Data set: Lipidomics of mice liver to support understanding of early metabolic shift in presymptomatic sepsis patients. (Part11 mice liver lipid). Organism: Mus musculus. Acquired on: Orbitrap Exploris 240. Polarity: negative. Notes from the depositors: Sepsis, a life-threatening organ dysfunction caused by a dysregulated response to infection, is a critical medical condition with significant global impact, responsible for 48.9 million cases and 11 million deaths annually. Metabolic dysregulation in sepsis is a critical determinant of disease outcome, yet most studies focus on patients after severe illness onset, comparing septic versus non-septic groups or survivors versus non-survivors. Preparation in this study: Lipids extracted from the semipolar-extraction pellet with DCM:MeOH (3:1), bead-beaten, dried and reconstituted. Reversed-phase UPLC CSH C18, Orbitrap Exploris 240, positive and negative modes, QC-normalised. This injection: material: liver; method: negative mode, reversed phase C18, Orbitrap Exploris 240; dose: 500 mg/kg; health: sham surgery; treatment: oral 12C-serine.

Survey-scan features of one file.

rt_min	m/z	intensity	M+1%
6.29	1155.466	7.5e4	73
6.30	828.095	4.3e5	62
6.30	843.549	2.2e5	72
6.30	910.521	1.8e5	89
6.30	201.071	1.4e5	-
6.30	988.535	1.3e5	-
6.30	1008.527	1.0e5	58
6.30	258.952	9.2e4	-
6.30	227.493	9.0e4	-
6.30	640.128	8.4e4	-
6.30	1108.464	7.7e4	108
6.30	974.494	7.5e4	-
6.30	535.289	7.5e4	-
6.31	878.522	3.6e5	42
6.31	727.107	3.1e5	60
6.31	893.156	2.3e5	-
6.31	1092.493	2.3e5	63
6.31	1086.475	2.0e5	-
6.31	940.539	1.9e5	63
6.31	946.493	1.8e5	76
6.31	1030.522	1.5e5	83
6.31	203.074	1.2e5	-
6.31	208.977	1.1e5	-
6.31	1082.467	1.1e5	-
6.31	1030.459	1.0e5	68
6.31	855.132	1.0e5	46
6.31	1040.477	9.7e4	75
6.31	963.481	6.8e4	-
6.31	1088.482	6.8e4	-
6.32	871.534	4.1e5	68
6.32	884.518	3.4e5	-
6.32	771.518	2.7e5	39
6.32	894.156	2.6e5	81
6.32	1154.464	1.6e5	-
6.32	1014.478	1.5e5	66
6.32	203.082	1.4e5	-
6.32	978.507	1.3e5	59
6.32	934.128	1.2e5	-
6.32	565.281	1.1e5	-
6.32	1007.148	1.1e5	-
6.32	1056.524	1.1e5	-
6.32	1222.450	8.9e4	-
6.32	212.946	8.8e4	-
6.32	222.985	8.2e4	-
6.32	1010.133	7.2e4	-
6.32	212.953	7.1e4	-
6.32	203.978	7.0e4	-
6.32	973.502	6.8e4	-
6.32	1114.485	6.8e4	-
6.33	249.978	2.6e5	-
6.33	831.093	1.5e5	-
6.33	952.505	1.3e5	-
6.33	960.537	1.2e5	-
6.33	1017.485	1.1e5	49
6.33	1085.473	1.0e5	-
6.33	968.487	9.1e4	-
6.33	959.071	8.6e4	-
6.33	313.968	8.1e4	-
6.33	271.921	6.8e4	-
6.34	252.997	2.8e5	-
6.34	931.149	1.2e5	-
6.34	935.126	1.1e5	-
6.34	1087.480	9.3e4	-
6.34	912.535	7.9e4	-
6.34	222.028	7.7e4	-
6.34	853.133	7.6e4	73
6.35	254.957	1.8e5	-
6.35	933.127	1.7e5	-
6.35	1008.150	7.0e4	-
6.35	257.955	6.8e4	-
6.36	608.330	7.2e4	-
6.38	780.479	1.9e5	54
6.38	842.450	1.2e5	49
6.38	848.467	6.7e4	38
6.39	274.960	8.1e4	-
6.40	231.918	9.4e4	-
6.40	910.436	7.7e4	52
6.42	255.822	1.4e5	-
6.42	263.889	9.3e4	-
6.43	205.840	2.7e5	-
6.43	207.837	2.6e5	-
6.43	261.892	1.4e5	-
6.43	502.137	1.2e5	-
6.43	308.907	8.8e4	-
6.43	303.939	7.1e4	-
6.44	221.842	2.9e5	-
6.44	257.819	1.3e5	-
6.44	492.109	9.4e4	-
6.44	504.135	8.9e4	-
6.45	232.915	6.8e4	-
6.47	898.481	1.5e5	62
6.47	961.456	1.0e5	-
6.48	892.465	3.1e5	58
6.50	771.146	3.9e5	74
6.50	773.533	2.9e5	-
6.50	733.480	2.7e5	51
6.50	869.048	2.3e5	78
6.50	868.047	2.1e5	-
6.50	960.452	2.0e5	-
6.50	742.154	1.9e5	-
6.50	201.071	1.9e5	-
6.50	860.474	1.5e5	-
6.50	863.163	9.9e4	-
6.50	872.466	9.7e4	-
6.50	767.094	8.0e4	-
6.52	775.066	4.3e5	67
6.52	741.549	3.2e5	21
6.52	804.478	2.7e5	45
6.52	812.522	2.1e5	135
6.52	248.900	1.8e5	-
6.52	743.154	1.7e5	-
6.52	661.109	1.5e5	66
6.52	867.454	1.2e5	-
6.52	813.192	1.2e5	90
6.52	820.136	1.0e5	138
6.52	752.160	9.8e4	-
6.52	765.095	8.9e4	-
6.53	235.926	4.3e5	-
6.53	838.560	3.9e5	54
6.53	774.503	3.6e5	57
6.53	849.123	3.3e5	70
6.53	826.100	2.8e5	78
6.53	816.071	2.5e5	65
6.53	217.866	2.5e5	-
6.53	843.147	2.3e5	68
6.53	212.911	1.4e5	-
6.53	768.188	1.4e5	62
6.53	744.153	1.3e5	-
6.53	209.834	1.1e5	-
6.53	872.044	1.0e5	-
6.53	720.108	9.4e4	-
6.53	494.106	9.1e4	-
6.53	814.193	7.9e4	-
6.53	855.056	7.3e4	-
6.54	878.076	2.7e5	61
6.54	842.147	2.6e5	-
6.54	203.074	2.2e5	-
6.54	754.177	2.2e5	-
6.54	841.070	1.4e5	-
6.54	567.088	1.4e5	-
6.54	227.493	1.1e5	-
6.54	796.512	1.0e5	-
6.54	362.934	9.6e4	-
6.54	781.066	9.0e4	-
6.54	227.496	8.2e4	-
6.54	632.817	7.2e4	-
6.55	229.920	1.5e5	-
6.55	611.131	1.3e5	-
6.55	998.489	1.2e5	-
6.55	808.533	1.1e5	-
6.55	663.108	8.8e4	-
6.56	930.503	2.8e5	-
6.56	936.520	1.8e5	-
6.56	321.904	1.3e5	-
6.56	440.910	9.6e4	-
6.58	644.851	1.0e5	-
6.58	300.902	9.3e4	-
6.58	246.965	8.5e4	-
6.59	225.897	2.0e5	-
6.59	544.193	1.8e5	39
6.59	590.197	1.8e5	50
6.59	566.246	1.3e5	-
6.59	274.960	1.2e5	-
6.59	204.957	7.9e4	-
6.59	365.884	7.8e4	-
6.59	489.828	7.7e4	-
6.60	569.195	4.4e5	43
6.60	239.949	2.6e5	-
6.60	229.874	1.6e5	-
6.60	560.212	1.5e5	-
6.60	248.849	1.1e5	-
6.60	241.946	1.1e5	-
6.60	424.911	9.5e4	-
6.60	554.222	8.5e4	-
6.60	586.820	7.0e4	-
6.60	626.202	6.8e4	-
6.61	600.225	4.4e5	46
6.61	610.253	2.1e5	39
6.61	208.977	1.8e5	-
6.61	856.532	1.7e5	46
6.61	519.327	1.5e5	-
6.61	790.513	1.4e5	-
6.61	599.228	1.2e5	-
6.61	561.374	1.1e5	-
6.61	575.357	9.6e4	-
6.61	310.870	9.6e4	-
6.61	246.852	9.1e4	-
6.61	316.887	8.8e4	-
6.61	305.917	8.8e4	-
6.61	250.847	7.9e4	-
6.61	918.499	7.5e4	-
6.61	252.927	7.2e4	-
6.61	368.889	7.0e4	-
6.62	288.936	4.1e5	18
6.62	440.889	3.9e5	12
6.62	931.678	3.4e5	54
6.62	372.901	2.9e5	-
6.62	887.671	2.7e5	77
6.62	545.347	2.7e5	-
6.62	343.995	2.0e5	-
